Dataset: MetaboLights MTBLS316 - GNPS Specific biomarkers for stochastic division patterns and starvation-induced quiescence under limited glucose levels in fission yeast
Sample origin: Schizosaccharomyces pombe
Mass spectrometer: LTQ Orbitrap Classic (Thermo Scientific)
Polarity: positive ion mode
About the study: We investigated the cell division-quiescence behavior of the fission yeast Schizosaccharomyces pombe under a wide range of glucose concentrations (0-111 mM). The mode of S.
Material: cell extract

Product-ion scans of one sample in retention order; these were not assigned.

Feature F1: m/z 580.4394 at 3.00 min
182.009	4
192.040	3
196.790	10
283.174	100
355.264	4
392.846	3
545.405	14
557.376	3
571.765	4

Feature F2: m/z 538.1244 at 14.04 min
196.768	13
231.043	15
306.056	39
317.024	12
334.051	100
374.264	7
409.084	43
473.726	5
480.818	6
481.535	6

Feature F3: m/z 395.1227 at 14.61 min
95.020	5
97.035	6
99.135	5
103.044	6
109.996	16
196.774	16
198.197	6
200.154	6
264.999	6
266.080	100
284.264	6
292.106	5
298.035	7
355.423	7
387.881	6
